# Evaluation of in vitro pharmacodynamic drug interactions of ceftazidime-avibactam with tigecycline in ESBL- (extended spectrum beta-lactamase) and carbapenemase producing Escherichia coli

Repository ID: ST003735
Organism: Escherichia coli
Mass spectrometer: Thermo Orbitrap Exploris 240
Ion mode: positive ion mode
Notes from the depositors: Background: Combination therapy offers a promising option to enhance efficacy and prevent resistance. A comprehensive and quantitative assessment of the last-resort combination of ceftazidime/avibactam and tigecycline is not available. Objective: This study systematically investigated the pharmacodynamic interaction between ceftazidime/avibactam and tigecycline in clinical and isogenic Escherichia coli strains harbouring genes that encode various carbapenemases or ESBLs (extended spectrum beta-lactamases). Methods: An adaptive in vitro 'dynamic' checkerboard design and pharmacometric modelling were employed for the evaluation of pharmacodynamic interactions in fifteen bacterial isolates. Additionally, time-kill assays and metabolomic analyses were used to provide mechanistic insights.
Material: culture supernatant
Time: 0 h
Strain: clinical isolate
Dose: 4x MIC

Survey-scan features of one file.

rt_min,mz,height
13.86,577.7745,7.0e5
13.88,425.2615,4.1e6
13.88,277.1634,9.9e5
13.88,74.0599,9.2e5
13.88,512.2820,7.7e5
13.88,256.6447,6.6e5
13.88,374.2142,6.1e5
13.89,213.1345,1.3e6
13.91,425.2139,7.5e5
13.92,200.1391,2.0e6
13.92,467.7055,8.2e5
13.92,240.1315,6.5e5
13.94,360.1986,1.2e6
13.94,219.1469,1.0e6
13.95,690.3116,2.5e6
13.98,118.0861,4.3e6
13.98,72.0806,3.1e6
14.00,102.0548,7.4e5
14.02,129.1020,1.8e6
14.02,218.1550,6.1e5
14.03,201.1231,2.9e6
14.05,90.0548,3.0e6
14.06,294.1479,6.7e6
14.06,577.2818,6.8e5
14.11,72.0806,2.6e6
14.11,334.1606,9.1e5
14.11,230.1497,7.1e5
14.12,88.0392,3.5e6
14.12,371.0248,1.1e6
14.12,192.0865,9.0e5
14.12,489.2412,6.8e5
14.12,289.1616,6.4e5
14.12,393.1984,6.3e5
14.14,70.0649,3.3e6
14.14,290.1457,1.7e6
14.14,405.1978,6.2e5
14.15,405.2089,8.1e5
14.15,252.1629,7.8e5
14.15,503.3184,7.3e5
14.18,166.0861,4.9e6
14.18,90.0548,3.1e6
14.20,361.1828,3.4e6
14.20,305.1584,7.2e5
14.20,122.0830,5.9e5
14.22,425.2140,3.1e6
14.22,275.1712,9.6e5
14.22,303.1773,7.9e5
14.23,262.1508,6.5e6
14.23,333.1401,1.5e6
14.23,532.2719,6.7e5
14.25,262.1396,2.3e6
14.25,719.8674,7.2e5
14.26,718.8645,1.9e6
14.28,173.1282,2.2e6
14.28,609.2604,1.2e6
14.29,166.0860,4.9e6
14.29,573.2982,1.6e6
14.29,84.0806,1.3e6
14.29,222.6555,5.8e5
14.31,163.1075,4.0e6
14.31,72.0806,2.8e6
14.31,333.1877,1.2e6
14.31,128.0704,9.9e5
14.32,261.1554,1.1e6
14.32,318.2131,1.0e6
14.32,145.0969,7.1e5
14.34,338.1818,3.6e6
14.34,669.3269,1.3e6
14.34,275.2073,8.1e5
14.34,494.3079,7.4e5
14.34,377.2027,6.6e5
14.35,258.1445,2.5e6
14.37,150.0581,3.0e6
14.37,74.0599,1.0e6
14.37,570.7849,8.6e5
14.38,120.0653,2.8e6
14.38,297.0478,2.4e6
14.38,285.1652,2.1e6
14.40,166.0860,4.7e6
14.40,668.9925,1.3e6
14.40,499.2617,5.7e5
14.41,310.1757,3.1e6
14.41,328.0627,1.2e6
14.41,652.8196,1.1e6
14.41,669.6609,6.5e5
14.45,447.2303,1.4e6
14.46,699.8506,1.0e6
14.46,653.3210,7.2e5
14.48,120.0653,2.8e6
14.48,590.8059,1.2e6
14.48,133.0315,8.7e5
14.49,166.0860,4.9e6
14.49,70.0650,3.6e6
14.49,391.1932,2.4e6
14.49,322.7077,1.7e6
14.49,319.1719,1.2e6
14.49,246.1558,6.3e5
14.51,190.6180,4.0e6
14.51,360.1985,3.3e6
14.51,104.0704,2.1e6
14.51,269.1604,8.0e5
14.51,419.2370,6.8e5
14.51,613.3290,6.0e5
14.54,90.0548,3.2e6
14.54,150.0581,2.8e6
14.54,397.2381,1.2e6
14.55,208.6524,5.3e6
14.55,84.0806,1.2e6
14.55,397.2419,1.1e6
14.55,89.1071,8.5e5
14.57,314.0978,3.0e6
14.57,551.3025,2.4e6
14.57,277.1522,1.4e6
14.57,251.1662,1.0e6
14.57,259.1286,9.8e5
14.57,298.1368,6.8e5
14.57,313.1390,6.6e5
14.58,305.1582,2.1e6
14.58,361.1825,6.6e5
14.58,84.0791,6.0e5
14.58,547.2461,5.8e5
14.61,130.0860,3.0e6
14.61,266.1658,1.7e6
14.61,531.3241,1.0e6
14.63,222.6555,1.1e6
14.65,218.1497,5.5e6
14.65,90.0548,3.1e6
14.65,639.8117,1.0e6
14.66,150.0581,2.8e6
14.66,120.0653,2.6e6
14.66,216.1340,1.4e6
14.66,235.1416,1.0e6
14.68,276.1659,2.8e6
14.68,240.0499,9.6e5
14.69,291.1658,9.4e5
14.69,363.1871,8.4e5
14.69,494.2457,8.0e5
14.69,257.0530,6.3e5
14.74,106.0497,1.2e6
14.74,402.2092,5.9e5
14.75,503.3181,9.1e5
14.75,427.0948,7.4e5
14.75,287.0635,6.1e5
14.77,275.1711,3.3e6
14.77,303.1771,2.5e6
14.77,510.2156,7.3e5
14.77,242.0657,5.9e5
14.80,316.6895,2.3e6
14.80,388.2915,1.1e6
14.80,828.4012,8.3e5
14.80,632.3715,6.0e5
14.82,248.1602,4.2e6
14.82,72.0806,2.8e6
14.83,90.0548,3.1e6
14.83,720.8567,5.9e5
14.85,262.1395,5.9e6
14.85,573.2881,7.0e5
14.85,287.1479,5.9e5
14.86,290.1455,6.6e6
14.86,166.0860,5.1e6
14.86,130.0860,2.4e6
14.86,719.8540,2.0e6
14.86,433.2036,8.5e5
14.88,416.2975,1.7e6
14.88,208.6524,1.5e6
14.88,374.2758,1.5e6
14.88,480.2388,1.1e6
14.88,84.0806,1.0e6
14.89,217.1180,1.3e6
14.89,235.1417,5.7e5
14.91,377.1662,8.5e5
14.91,513.2717,6.6e5
14.91,405.1975,6.5e5
14.92,431.2356,6.2e5
14.94,445.3129,6.5e5
14.95,147.1126,5.7e6
14.97,261.1555,1.2e6
14.97,289.1615,8.7e5
14.98,166.0860,4.8e6
14.98,118.0861,3.8e6
14.98,72.0806,2.9e6
14.98,106.0497,1.1e6
14.98,436.7324,8.8e5
15.00,86.0963,4.4e6
15.00,361.1826,2.3e6
15.03,147.1126,5.4e6
15.05,90.0548,2.8e6
15.06,86.0963,4.4e6
15.06,204.1340,4.2e6
15.06,333.1765,6.8e5
15.09,434.1765,1.8e6
15.11,304.1611,6.1e6
15.12,187.1075,1.7e6
15.12,315.6999,7.0e5
15.12,281.1512,6.6e5
15.15,174.1347,3.4e6
15.15,363.1871,6.2e5
15.17,90.0548,2.6e6
15.17,391.1820,7.9e5
15.18,325.1602,1.0e6
